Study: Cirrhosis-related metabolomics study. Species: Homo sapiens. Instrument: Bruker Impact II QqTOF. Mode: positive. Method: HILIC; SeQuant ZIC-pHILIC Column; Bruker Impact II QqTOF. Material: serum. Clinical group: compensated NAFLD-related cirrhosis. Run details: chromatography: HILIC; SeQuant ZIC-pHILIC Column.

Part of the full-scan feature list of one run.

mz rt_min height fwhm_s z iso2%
492.325 1.19 3.9e4 11 1 7
475.299 1.19 1.1e4 11 1 -
607.273 1.44 3.8e3 12 - -
237.091 1.49 1.5e4 14 - -
220.064 1.49 1.4e4 14 1 -
438.299 1.49 7.7e3 16 1 -
436.283 1.49 5.8e3 14 - -
458.267 1.49 4.0e3 16 1 -
410.268 1.54 2.4e4 14 1 -
393.240 1.54 6.5e3 14 1 -
434.269 1.54 4.2e3 14 1 -
235.075 1.54 3.5e3 12 - -
442.132 1.58 4.1e3 9 - -
223.075 1.73 5.1e4 18 1 4
428.116 1.73 1.9e4 15 1 12
633.157 1.73 1.0e4 15 1 19
838.198 1.73 7.6e3 15 1 -
411.090 1.73 4.1e3 15 1 20
206.049 1.78 3.9e4 21 1 -
680.481 1.84 7.5e4 12 1 27
663.456 1.84 2.8e4 12 1 14
393.286 1.89 3.9e4 18 1 -
558.403 1.89 2.4e4 18 2 -
587.424 1.89 1.8e4 15 2 -
536.391 1.89 1.7e4 15 2 -
616.445 1.89 1.5e4 21 2 -
638.458 1.89 1.5e4 18 2 -
565.411 1.89 1.5e4 15 2 -
507.370 1.89 1.5e4 18 2 -
514.377 1.89 1.4e4 15 2 -
485.356 1.89 1.3e4 15 2 -
478.348 1.89 1.2e4 18 2 -
543.397 1.89 1.1e4 15 - -
594.431 1.89 9.7e3 15 2 -
376.260 1.89 9.0e3 21 - -
492.364 1.89 8.5e3 15 2 -
645.465 1.89 8.0e3 15 2 -
456.336 1.89 7.8e3 18 2 -
463.343 1.89 6.9e3 15 - -
623.451 1.89 6.0e3 12 2 -
113.060 1.89 5.9e3 26 - -
470.351 1.89 4.5e3 12 - -
572.920 1.89 3.6e3 12 - -
602.430 1.93 3.1e4 15 2 -
631.450 1.93 2.6e4 18 2 -
675.477 1.93 2.6e4 17 2 -
624.442 1.93 2.5e4 15 2 -
580.417 1.93 2.5e4 18 2 -
573.410 1.93 2.4e4 17 2 -
653.464 1.93 2.3e4 18 2 -
704.498 1.93 2.3e4 17 2 -
551.396 1.93 2.2e4 18 2 -
609.438 1.93 2.1e4 18 2 -
617.435 1.93 2.1e4 20 2 -
529.383 1.93 2.0e4 18 2 -
660.472 1.93 2.0e4 21 2 -
595.423 1.93 1.9e4 17 2 -
726.511 1.93 1.9e4 17 2 -
544.389 1.93 1.8e4 17 2 -
733.518 1.93 1.5e4 20 2 -
682.985 1.93 1.5e4 15 - -
338.342 1.93 1.4e4 15 - -
500.363 1.93 1.4e4 15 2 -
566.403 1.93 1.4e4 17 2 -
522.375 1.93 1.3e4 21 2 -
755.532 1.93 1.2e4 17 2 -
762.543 1.93 1.1e4 15 2 -
689.491 1.93 1.1e4 21 2 -
515.368 1.93 1.0e4 23 - -
581.411 1.93 9.3e3 17 2 -
667.478 1.93 9.2e3 15 - -
493.355 1.93 8.4e3 17 2 -
718.514 1.93 8.3e3 15 2 -
784.553 1.93 7.9e3 20 2 -
471.341 1.93 7.0e3 17 2 -
449.327 1.93 6.3e3 15 - -
740.523 1.93 6.2e3 26 2 -
864.621 1.93 5.3e3 18 - -
304.176 1.93 5.1e3 15 - -
267.173 1.93 4.7e3 12 - -
769.541 1.93 4.5e3 35 2 -
820.590 1.93 4.5e3 12 - -
696.498 1.93 4.4e3 12 - -
537.883 1.93 4.2e3 21 - -
996.701 1.93 4.0e3 15 - -
317.270 1.93 3.9e3 12 - -
469.390 1.93 3.8e3 29 - -
281.249 1.93 3.7e3 15 - -
539.051 1.93 3.4e3 12 3 -
747.529 1.93 3.4e3 38 - -
524.374 1.93 3.2e3 15 - -
612.520 1.93 3.0e3 12 - -
577.746 1.93 2.8e3 12 - -
646.457 1.98 2.5e4 20 2 -
690.485 1.98 2.2e4 20 2 -
668.471 1.98 2.1e4 17 2 -
719.504 1.98 2.0e4 20 2 -
697.490 1.98 1.9e4 17 2 -
748.526 1.98 1.9e4 20 2 -
661.462 1.98 1.8e4 15 2 -
734.514 1.98 1.8e4 20 2 -
588.418 1.98 1.7e4 20 2 -
741.517 1.98 1.6e4 17 2 -
712.497 1.98 1.6e4 15 2 -
639.450 1.98 1.6e4 17 2 -
763.531 1.98 1.5e4 18 2 -
792.555 1.98 1.5e4 23 2 -
770.539 1.98 1.4e4 17 2 -
777.546 1.98 1.3e4 20 2 -
559.396 1.98 1.3e4 17 2 -
756.525 1.98 1.3e4 17 2 -
711.506 1.98 1.2e4 15 2 -
836.582 1.98 1.1e4 23 2 -
603.424 1.98 1.1e4 15 2 -
683.978 1.98 9.2e3 14 2 -
850.603 1.98 9.1e3 12 2 -
799.559 1.98 8.8e3 17 2 -
814.564 1.98 8.3e3 17 2 -
880.611 1.98 8.2e3 17 1 33
610.932 1.98 8.1e3 17 - -
596.417 1.98 7.4e3 15 2 -
894.629 1.98 7.1e3 15 - -
486.354 1.98 7.1e3 17 - -
843.586 1.98 6.9e3 17 2 -
866.601 1.98 6.7e3 14 1 -
807.067 1.98 6.3e3 17 - -
828.579 1.98 5.8e3 20 2 -
908.645 1.98 5.6e3 17 - -
938.656 1.98 5.3e3 23 - -
952.671 1.98 5.0e3 17 - -
872.604 1.98 5.0e3 17 2 -
568.402 1.98 4.8e3 12 3 -
835.586 1.98 4.7e3 29 - -
563.731 1.98 4.6e3 17 3 -
791.555 1.98 4.6e3 35 2 -
924.639 1.98 4.5e3 23 - -
457.325 1.98 4.2e3 18 - -
857.601 1.98 4.1e3 9 - -
879.613 1.98 4.1e3 32 2 -
587.749 1.98 3.9e3 17 3 -
534.379 1.98 3.8e3 20 1 -
982.681 1.98 3.8e3 17 - -
641.451 1.98 3.7e3 14 3 -
573.074 1.98 3.7e3 15 - -
896.614 1.98 3.6e3 18 - -
558.731 1.98 3.5e3 12 3 -
621.772 1.98 3.4e3 12 3 -
554.392 1.98 3.4e3 14 - -
529.707 1.98 3.4e3 12 3 -
553.727 1.98 3.3e3 15 - -
813.571 1.98 3.3e3 41 2 -
823.574 1.98 3.2e3 14 - -
552.890 1.98 3.2e3 15 - -
968.667 1.98 3.0e3 15 - -
655.794 1.98 3.0e3 12 - -
607.097 1.98 2.9e3 17 3 -
544.718 1.98 2.8e3 14 - -
706.492 2.03 1.1e4 20 1 -
785.544 2.03 1.1e4 17 2 -
807.560 2.03 1.0e4 21 2 -
821.574 2.03 9.3e3 20 2 -
750.519 2.03 8.9e3 18 1 35
800.552 2.03 7.2e3 23 2 -
794.549 2.03 6.9e3 23 1 34
865.600 2.03 6.0e3 26 - -
589.410 2.03 5.6e3 21 - -
612.429 2.03 5.3e3 23 3 -
567.399 2.03 5.3e3 15 - -
858.592 2.03 5.2e3 18 2 -
523.366 2.03 5.2e3 15 - -
852.588 2.03 5.0e3 15 1 -
384.296 2.03 4.8e3 18 - -
578.406 2.03 4.6e3 20 3 -
464.334 2.03 4.6e3 15 - -
501.354 2.03 4.4e3 18 - -
617.101 2.03 4.2e3 17 - -
627.106 2.03 4.2e3 23 3 -
631.775 2.03 4.2e3 20 3 -
583.078 2.03 4.1e3 17 3 -
838.582 2.03 4.1e3 29 - -
651.123 2.03 4.0e3 20 3 -
479.340 2.03 4.0e3 15 - -
602.759 2.03 4.0e3 17 3 -
887.612 2.03 3.9e3 14 1 -
910.632 2.03 3.8e3 12 - -
573.736 2.03 3.8e3 17 3 -
538.377 2.03 3.6e3 18 - -
549.056 2.03 3.6e3 15 3 -
619.440 2.03 3.5e3 17 - -
685.145 2.03 3.3e3 15 3 -
923.641 2.03 3.3e3 18 - -
575.414 2.03 2.9e3 12 - -
352.321 2.03 2.8e3 12 - -
640.945 2.03 2.8e3 12 - -
604.424 2.08 1.2e4 18 1 -
560.398 2.08 1.1e4 21 - -
648.452 2.08 1.1e4 21 1 -
516.373 2.08 1.0e4 17 - -
692.480 2.08 8.2e3 23 1 33
472.345 2.08 8.1e3 20 - -
428.321 2.08 6.4e3 12 - -
656.456 2.08 5.4e3 21 3 -
581.240 2.08 4.9e3 32 1 -
646.787 2.08 4.2e3 18 3 -
661.128 2.08 4.1e3 21 - -
617.763 2.08 4.1e3 21 - -
665.799 2.08 4.0e3 18 3 -
597.754 2.08 3.9e3 12 3 -
738.514 2.08 3.9e3 29 - -
636.446 2.08 3.6e3 18 3 -
494.347 2.08 3.4e3 18 - -
733.845 2.08 3.4e3 26 3 -
794.045 2.08 3.4e3 18 - -
699.820 2.08 3.2e3 26 3 -
450.319 2.08 3.2e3 21 - -
637.445 2.08 3.2e3 35 - -
729.172 2.08 3.1e3 24 3 -
704.827 2.08 3.0e3 18 3 -
588.744 2.08 3.0e3 15 - -
810.562 2.08 2.9e3 36 - -
723.839 2.08 2.8e3 12 3 -
502.358 2.13 1.4e4 18 - -
585.271 2.13 1.3e4 26 1 -
458.332 2.13 1.3e4 18 1 -
546.384 2.13 1.2e4 21 1 -
590.411 2.13 1.0e4 21 1 -
414.306 2.13 1.0e4 18 - -
634.438 2.13 8.9e3 21 1 -
736.506 2.13 7.0e3 21 - -
678.465 2.13 6.7e3 21 1 -
722.493 2.13 5.5e3 21 1 -
370.280 2.13 5.4e3 15 - -
780.538 2.13 5.4e3 27 1 -
714.497 2.13 4.7e3 23 3 -
739.181 2.13 4.0e3 15 3 -
758.528 2.13 4.0e3 30 - -
690.813 2.13 3.8e3 15 - -
671.134 2.13 3.8e3 21 3 -
680.808 2.13 3.6e3 18 - -
675.803 2.13 3.6e3 29 3 -
695.151 2.13 3.5e3 15 3 -
326.254 2.13 3.4e3 12 - -
787.549 2.13 3.4e3 30 - -
743.850 2.13 3.4e3 18 3 -
709.496 2.13 3.0e3 27 3 -
753.193 2.13 3.0e3 21 3 -
443.309 2.13 2.9e3 21 - -
465.323 2.13 2.8e3 15 - -
763.197 2.13 2.8e3 21 - -
777.875 2.13 2.8e3 18 3 -
462.307 2.18 2.4e4 21 1 -
444.317 2.18 1.7e4 18 1 -
445.281 2.18 1.5e4 27 1 -
488.343 2.18 1.4e4 18 1 -
532.370 2.18 1.1e4 18 1 -
576.395 2.18 8.9e3 18 1 -
309.228 2.18 8.4e3 18 - -
339.239 2.18 6.1e3 15 - -
766.527 2.18 3.9e3 39 1 99
719.830 2.18 3.7e3 21 3 -
802.560 2.18 3.6e3 30 - -
824.571 2.18 3.2e3 30 - -
831.579 2.18 3.0e3 33 - -
696.486 2.18 2.9e3 18 - -
748.853 2.18 2.8e3 21 3 -
228.196 2.23 2.2e4 24 - -
251.186 2.23 1.8e4 15 - -
400.291 2.23 1.7e4 18 1 -
434.275 2.23 1.7e4 21 1 -
356.265 2.23 1.2e4 18 - -
295.213 2.23 8.0e3 15 - -
417.249 2.23 7.7e3 21 - -
620.423 2.23 7.1e3 21 1 -
448.291 2.23 6.4e3 15 - -
431.265 2.23 3.7e3 18 - -
708.484 2.23 3.5e3 18 - -
255.159 2.23 3.4e3 12 - -
606.412 2.23 3.3e3 21 - -
386.275 2.28 1.8e4 15 1 -
342.249 2.28 1.7e4 15 - -
430.301 2.28 1.4e4 18 1 -
474.327 2.28 9.9e3 18 - -
325.222 2.28 9.4e3 15 1 -
214.180 2.28 7.1e3 21 - -
518.354 2.28 6.6e3 18 - -
562.381 2.28 4.9e3 18 - -
715.496 2.28 4.3e3 21 - -
701.492 2.28 2.8e3 69 - -
281.197 2.32 1.5e4 18 - -
420.259 2.32 1.3e4 18 1 -
237.170 2.32 1.3e4 18 - -
403.233 2.32 1.2e4 18 1 -
335.222 2.32 6.4e3 18 - -
135.102 2.32 6.0e3 12 - -
301.216 2.32 4.3e3 12 - -
298.223 2.32 4.1e3 12 - -
773.539 2.32 3.8e3 27 - -
173.118 2.32 3.5e3 18 - -
337.237 2.32 3.1e3 12 - -
200.165 2.32 3.0e3 15 - -
501.341 2.32 2.9e3 15 - -
389.217 2.37 1.5e4 15 1 -
406.244 2.37 1.3e4 18 - -
328.234 2.37 1.3e4 15 - -
547.219 2.37 1.0e4 27 1 -
416.286 2.37 7.9e3 15 - -
574.384 2.37 6.6e3 15 - -
530.356 2.37 5.9e3 12 - -
460.312 2.37 5.7e3 18 - -
398.275 2.37 4.8e3 15 - -
662.437 2.37 4.8e3 15 - -
486.329 2.37 4.7e3 15 - -
257.175 2.37 4.3e3 21 - -
706.464 2.37 4.2e3 21 - -
661.455 2.37 3.9e3 12 - -
442.301 2.37 3.8e3 18 - -
730.513 2.37 3.5e3 60 - -
504.338 2.37 3.1e3 24 - -
750.495 2.37 3.0e3 18 - -
794.516 2.37 2.8e3 12 - -
817.571 2.37 2.8e3 54 - -
267.181 2.42 2.0e4 15 1 -
223.154 2.42 1.6e4 15 - -
193.144 2.42 1.1e4 15 - -
372.260 2.42 1.1e4 15 - -
247.155 2.42 8.2e3 12 - -
311.208 2.42 7.4e3 15 - -
229.144 2.42 7.0e3 24 - -
392.229 2.42 6.8e3 15 - -
472.312 2.42 6.6e3 15 - -
375.203 2.42 5.4e3 12 - -
648.419 2.42 4.7e3 12 - -
284.208 2.42 4.6e3 15 - -
227.128 2.42 4.4e3 15 - -
155.107 2.42 4.1e3 21 - -
759.530 2.42 3.8e3 39 - -
384.260 2.42 3.5e3 24 - -
516.340 2.47 6.4e3 15 - -
172.134 2.47 6.0e3 15 - -
560.365 2.47 5.7e3 15 - -
423.276 2.47 5.1e3 18 - -
604.395 2.47 5.0e3 15 - -
428.287 2.47 5.0e3 12 - -
361.187 2.47 4.4e3 12 - -
379.250 2.47 3.5e3 21 - -
564.360 2.53 3.7e4 18 1 8
608.386 2.53 2.0e4 21 1 -
233.139 2.53 1.4e4 15 - -
652.412 2.53 1.3e4 18 1 -
696.439 2.53 8.0e3 18 1 -
215.129 2.53 7.3e3 18 - -
458.297 2.53 7.1e3 12 - -
414.271 2.53 6.0e3 12 - -
502.323 2.53 5.6e3 15 - -
314.218 2.53 5.6e3 15 - -
546.350 2.53 4.6e3 12 - -
401.262 2.53 4.5e3 21 2 -
740.464 2.53 4.4e3 21 - -
358.244 2.53 4.4e3 15 - -
378.213 2.53 4.2e3 15 - -
590.376 2.53 4.1e3 15 - -
461.276 2.53 4.0e3 18 - -
402.270 2.53 3.8e3 15 - -
370.245 2.53 3.4e3 15 - -
297.192 2.53 3.4e3 15 - -
467.303 2.53 3.3e3 21 - -
634.402 2.53 3.2e3 12 - -
784.495 2.53 3.2e3 18 - -
476.308 2.58 1.2e5 15 1 5
520.334 2.58 7.0e4 18 1 6
253.166 2.58 8.9e3 18 - -
488.308 2.58 3.6e3 15 - -
251.131 2.58 3.3e3 18 - -
489.316 2.58 3.3e3 18 - -
432.281 2.63 1.5e5 18 1 -
371.228 2.63 7.0e3 12 - -
179.128 2.63 6.8e3 15 - -
904.592 2.63 5.7e3 42 1 29
400.255 2.63 5.3e3 12 - -
444.280 2.63 5.1e3 15 - -
356.228 2.63 4.6e3 15 - -
195.088 2.63 4.3e3 18 - -
204.124 2.63 3.3e3 15 - -
110.061 2.63 3.2e3 42 - -
532.335 2.63 3.1e3 12 - -
190.017 2.63 3.0e3 39 - -
388.255 2.68 1.4e5 18 1 4
209.139 2.68 1.5e4 12 - -
665.246 2.68 1.2e4 36 1 -
219.123 2.68 6.5e3 15 - -
442.162 2.68 6.0e3 21 - -
201.113 2.68 5.2e3 18 - -
157.087 2.68 3.9e3 12 - -
216.160 2.68 3.6e3 18 - -
216.197 2.68 3.2e3 15 - -
139.076 2.68 2.9e3 21 - -
344.228 2.73 9.1e4 18 1 3
300.202 2.73 3.5e4 15 1 -
283.175 2.73 2.7e4 15 1 -
327.202 2.73 1.6e4 15 1 -
